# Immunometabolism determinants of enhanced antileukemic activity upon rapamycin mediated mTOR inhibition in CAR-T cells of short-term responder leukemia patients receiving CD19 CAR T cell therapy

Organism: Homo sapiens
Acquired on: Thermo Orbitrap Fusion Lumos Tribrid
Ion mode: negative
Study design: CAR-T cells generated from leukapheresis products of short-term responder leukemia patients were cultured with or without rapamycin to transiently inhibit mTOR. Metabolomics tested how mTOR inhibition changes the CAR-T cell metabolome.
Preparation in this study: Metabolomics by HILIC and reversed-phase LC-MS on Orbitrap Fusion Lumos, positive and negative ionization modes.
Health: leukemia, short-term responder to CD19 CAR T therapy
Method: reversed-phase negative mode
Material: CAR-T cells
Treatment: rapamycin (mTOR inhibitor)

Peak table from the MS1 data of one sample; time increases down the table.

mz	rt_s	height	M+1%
627.7236	3	4.2e5	-
626.7250	3	3.9e5	-
846.5802	3	3.1e5	38
776.6508	3	3.0e5	-
632.7178	3	2.7e5	23
667.6532	3	2.1e5	35
393.8022	3	2.0e5	-
439.8080	3	1.8e5	-
770.5841	3	1.6e5	62
232.9321	3	1.6e5	-
218.8685	3	1.6e5	-
625.6428	3	1.5e5	-
319.8775	3	1.5e5	-
778.6479	3	1.3e5	-
844.5840	3	1.3e5	70
419.8020	3	1.2e5	-
316.8702	3	1.2e5	-
626.6478	3	1.2e5	-
739.5827	3	1.1e5	-
396.7886	3	1.1e5	-
312.8599	3	1.0e5	-
323.8725	3	8.8e4	-
241.9109	3	8.7e4	-
850.5782	3	8.7e4	-
364.7987	3	8.2e4	-
696.6588	3	8.0e4	-
333.8589	3	7.9e4	-
229.9374	3	7.8e4	-
602.7198	3	7.5e4	-
992.5109	3	7.4e4	-
741.5823	3	6.8e4	-
658.6400	3	6.8e4	-
891.5785	3	6.6e4	-
672.6549	4	7.3e5	23
406.7937	4	7.0e5	28
306.8688	4	6.8e5	-
196.8943	4	5.3e5	-
558.7160	4	5.3e5	22
698.6546	4	5.1e5	71
292.8691	4	4.6e5	-
586.6912	4	4.6e5	22
772.5794	4	4.2e5	25
768.6375	4	3.8e5	27
342.8244	4	3.5e5	-
280.8688	4	3.2e5	-
147.9390	4	3.1e5	-
671.6487	4	3.0e5	-
474.7812	4	3.0e5	50
187.9420	4	2.9e5	-
103.9203	4	2.8e5	-
670.6583	4	2.7e5	-
188.9131	4	2.6e5	-
918.5103	4	2.6e5	23
192.9326	4	2.5e5	-
194.9053	4	2.4e5	-
704.6474	4	2.4e5	28
732.6219	4	2.3e5	31
567.7272	4	2.3e5	-
338.8403	4	2.1e5	-
100.9535	4	2.0e5	-
484.7710	4	2.0e5	-
376.8512	4	1.9e5	-
406.8107	4	1.9e5	28
479.7971	4	1.8e5	-
442.7499	4	1.7e5	-
550.7281	4	1.7e5	-
333.8671	4	1.7e5	-
384.8459	4	1.7e5	-
264.8739	4	1.7e5	-
187.9290	4	1.6e5	-
232.9027	4	1.6e5	-
307.8670	4	1.5e5	-
551.7263	4	1.5e5	-
978.4764	4	1.5e5	-
485.7693	4	1.2e5	-
412.7851	4	1.2e5	-
478.7987	4	1.2e5	-
150.9157	4	1.2e5	-
385.8449	4	1.2e5	-
332.8687	4	1.2e5	-
639.6576	4	1.1e5	-
456.7918	4	1.1e5	-
611.6634	4	1.1e5	-
294.8695	4	1.1e5	-
260.8629	4	1.0e5	-
212.9160	4	1.0e5	-
539.7330	4	1.0e5	-
584.6956	4	9.5e4	-
143.9390	4	9.3e4	-
585.6949	4	9.0e4	-
502.7610	4	8.9e4	-
618.6908	4	8.7e4	-
697.6559	4	8.6e4	-
832.5473	4	8.6e4	-
337.8226	4	8.5e4	-
916.5138	4	8.4e4	79
767.6409	4	8.4e4	-
914.5686	4	8.1e4	-
242.8999	4	7.8e4	-
565.7282	4	7.6e4	-
238.9156	4	7.4e4	-
201.9324	4	7.2e4	-
590.6869	4	7.2e4	-
1064.4411	4	7.2e4	-
880.5409	4	7.0e4	-
730.6271	4	6.7e4	-
525.7161	4	6.7e4	-
250.8586	4	6.6e4	-
145.9418	5	4.4e5	-
416.7970	5	3.0e5	22
105.9359	5	2.1e5	-
620.7118	5	2.1e5	65
562.7266	5	1.5e5	-
237.8977	5	1.4e5	-
296.8194	5	1.3e5	-
654.6785	5	1.2e5	30
353.8491	5	1.2e5	-
708.6567	5	1.2e5	-
560.6845	5	1.0e5	-
312.8410	5	8.6e4	-
840.5661	5	8.5e4	-
414.8017	5	8.4e4	-
676.6515	5	7.7e4	-
450.8396	5	7.2e4	-
121.9511	5	6.8e4	-
472.7607	5	4.5e5	19
466.8168	5	2.1e5	-
298.8352	5	2.0e5	-
618.7647	5	1.6e5	21
817.5779	5	1.4e5	52
152.9046	5	1.3e5	-
766.6414	5	1.0e5	-
690.6207	5	9.1e4	-
402.8512	5	8.6e4	-
690.6945	5	8.2e4	-
490.7612	5	8.0e4	-
403.8499	5	7.2e4	-
348.8951	5	7.0e4	-
542.6946	5	6.8e4	-
417.8548	5	6.6e4	-
252.8296	5	6.6e4	-
349.8671	6	3.7e5	11
544.6906	6	2.4e5	-
320.8866	6	2.3e5	-
106.9437	6	2.0e5	-
324.8349	6	1.6e5	-
190.9204	6	1.5e5	-
398.7602	6	1.1e5	-
470.7652	6	8.2e4	-
612.7483	6	6.6e4	-
258.9158	7	5.7e5	6
472.8339	7	1.8e5	-
325.8333	7	1.5e5	-
546.6891	7	1.1e5	-
304.9092	7	1.0e5	-
334.8813	7	7.4e4	-
194.9243	7	2.0e5	-
654.6449	8	1.2e5	-
300.8322	8	7.1e4	-
192.9287	8	4.5e5	-
344.8666	8	3.5e5	13
182.8967	8	3.4e5	-
656.7154	8	1.6e5	29
362.7839	8	1.4e5	-
436.7846	8	1.1e5	-
178.9044	8	6.7e4	-
599.7172	9	6.7e5	22
136.9098	9	5.6e5	-
146.9236	9	4.2e5	-
597.7219	9	2.0e5	-
207.9188	9	1.5e5	-
582.7146	9	1.3e5	-
406.8472	9	1.2e5	-
316.8013	9	8.5e4	-
739.6346	9	8.2e4	-
667.7049	10	2.0e5	-
494.7899	10	1.9e5	28
138.9069	10	1.8e5	-
603.7146	10	8.0e4	-
452.7903	10	1.3e5	-
457.7631	10	7.6e4	-
566.7211	10	7.0e4	-
290.8538	11	4.8e5	-
466.7946	11	2.8e5	-
451.7913	11	2.4e5	-
598.7207	11	1.1e5	-
148.9188	12	1.7e5	-
443.7579	12	1.4e5	-
172.8679	12	1.1e5	-
531.7635	12	8.8e4	-
669.7052	12	7.3e4	-
128.8781	12	7.2e4	-
521.7737	12	4.6e5	17
601.7179	12	2.1e5	-
170.8709	12	1.6e5	-
420.7896	12	1.5e5	-
126.8810	12	1.2e5	-
519.7784	12	9.8e4	-
326.9035	12	9.6e4	-
716.6449	12	8.3e4	-
